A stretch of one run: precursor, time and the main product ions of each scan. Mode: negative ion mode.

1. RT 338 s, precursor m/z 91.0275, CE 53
[51.9487,71]
[57.6167,79]
[64.9503,78]
[67.1024,85]
[73.3738,100]

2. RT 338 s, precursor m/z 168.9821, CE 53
[59.6724,22]
[91.9895,39]
[96.9611,100]
[106.1772,26]
[143.9132,26]
[149.3231,29]

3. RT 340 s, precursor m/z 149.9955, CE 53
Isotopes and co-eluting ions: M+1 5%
[62.7939,27]
[65.1303,25]
[68.6620,24]
[69.6847,22]
[75.8673,26]
[91.9926,41]
[106.0053,35]
[149.9955,100]

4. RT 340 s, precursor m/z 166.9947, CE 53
[59.7326,19]
[68.9959,100]
[81.3708,20]
[95.1665,19]
[98.0779,24]
[112.8028,21]
[127.8690,21]

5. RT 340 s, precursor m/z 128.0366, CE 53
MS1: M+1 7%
[91.8809,54]
[91.9930,100]
[111.8585,69]
[128.0366,73]

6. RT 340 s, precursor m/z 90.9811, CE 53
[54.6202,79]
[57.2789,78]
[60.0542,84]
[75.3916,100]
[77.1810,86]

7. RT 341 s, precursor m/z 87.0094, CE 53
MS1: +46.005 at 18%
[51.8575,100]
[73.1336,92]
[74.8636,93]
[79.1784,91]

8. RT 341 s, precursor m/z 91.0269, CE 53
[76.3587,96]
[78.0390,100]

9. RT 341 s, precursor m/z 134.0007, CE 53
[56.9456,74]
[65.9759,82]
[86.0230,100]
[91.9890,91]

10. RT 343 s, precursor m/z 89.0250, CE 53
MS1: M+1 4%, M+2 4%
[50.0833,2]
[54.7866,2]
[63.1174,2]
[65.7890,2]
[71.0141,2]
[78.3685,2]
[89.0252,100]

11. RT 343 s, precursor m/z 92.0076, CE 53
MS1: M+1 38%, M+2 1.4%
[53.6478,87]
[56.8167,100]
[60.4642,91]
[74.5561,95]
[88.0483,97]

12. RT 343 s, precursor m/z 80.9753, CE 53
[57.3708,86]
[65.0895,90]
[73.8234,100]

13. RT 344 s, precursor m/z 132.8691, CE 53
[64.0001,9]
[68.9958,100]
[87.0095,10]
[112.9875,20]
[115.9945,10]
[132.8693,48]

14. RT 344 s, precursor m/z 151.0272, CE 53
[55.9213,50]
[98.1984,66]
[118.3917,57]
[151.0275,100]

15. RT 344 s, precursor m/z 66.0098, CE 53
[61.4634,3]
[66.0097,100]

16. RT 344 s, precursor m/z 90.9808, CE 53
[57.2474,100]
[57.4181,81]

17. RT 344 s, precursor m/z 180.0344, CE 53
[60.9302,17]
[72.3529,20]
[77.2609,18]
[79.9577,35]
[91.9905,100]
[117.5289,19]
[152.3305,28]

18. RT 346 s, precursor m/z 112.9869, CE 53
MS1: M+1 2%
[68.9958,100]
[91.9892,4]
[112.9870,3]

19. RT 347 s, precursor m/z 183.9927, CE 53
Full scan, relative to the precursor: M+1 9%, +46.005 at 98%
[64.6170,6]
[68.9958,100]
[69.9993,53]
[102.3119,8]
[102.5281,6]
[112.2322,6]
[113.9902,20]
[118.5739,7]
[122.3564,6]
[147.5138,7]
[151.2949,7]

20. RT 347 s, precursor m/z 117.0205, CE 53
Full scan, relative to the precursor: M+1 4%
[56.5726,13]
[64.4236,12]
[65.0538,12]
[73.0297,100]
[85.7726,12]
[105.5446,12]
[117.0205,23]

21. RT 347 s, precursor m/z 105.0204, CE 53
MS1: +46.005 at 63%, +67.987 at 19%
[59.0137,32]
[72.9932,30]
[91.9922,30]
[105.0205,100]

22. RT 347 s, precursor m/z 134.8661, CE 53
[89.0250,38]
[92.0264,90]
[124.9357,34]
[134.8670,100]

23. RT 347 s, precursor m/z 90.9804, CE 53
[56.9766,91]
[57.6898,100]

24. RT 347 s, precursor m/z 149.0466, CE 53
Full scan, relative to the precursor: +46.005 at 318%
[55.3595,88]
[57.3052,90]
[59.5814,81]
[61.0618,81]
[81.4907,87]
[88.2825,90]
[98.4025,100]

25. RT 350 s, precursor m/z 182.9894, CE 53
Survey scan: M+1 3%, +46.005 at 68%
[68.9959,100]
[112.9871,22]

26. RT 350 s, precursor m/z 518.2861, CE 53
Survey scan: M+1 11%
[79.9577,21]
[81.9536,76]
[82.9616,10]
[83.9532,5]
[83.9580,9]
[86.9500,4]
[91.9918,7]
[108.9782,7]
[121.8496,4]
[126.0044,4]
[329.6877,4]
[347.3964,4]
[481.7583,5]
[518.2886,100]

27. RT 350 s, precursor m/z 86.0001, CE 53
[61.9234,20]
[64.0583,20]
[86.0004,100]

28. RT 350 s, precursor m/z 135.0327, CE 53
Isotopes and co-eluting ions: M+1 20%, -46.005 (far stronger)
[89.0254,52]
[91.9925,100]
[92.0262,58]
[135.0324,34]

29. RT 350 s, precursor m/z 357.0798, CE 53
[71.0504,29]
[79.9579,25]
[80.9656,56]
[91.9910,100]
[126.1189,24]
[146.0834,24]
[192.1281,30]
[231.8832,27]
[255.7236,25]

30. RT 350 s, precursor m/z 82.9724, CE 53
[56.8455,95]
[58.2413,89]
[71.3404,96]
[74.8324,100]
[78.8788,96]

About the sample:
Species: Mus musculus
Instrument: Thermo Q Exactive Orbitrap
Study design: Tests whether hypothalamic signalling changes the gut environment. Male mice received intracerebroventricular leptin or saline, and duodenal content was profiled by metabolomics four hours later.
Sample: material: duodenum intestinal content; time: 4 h after injection; dose: 3 µg per mouse; treatment: intracerebroventricular leptin; sample source: Intestinal content
Title: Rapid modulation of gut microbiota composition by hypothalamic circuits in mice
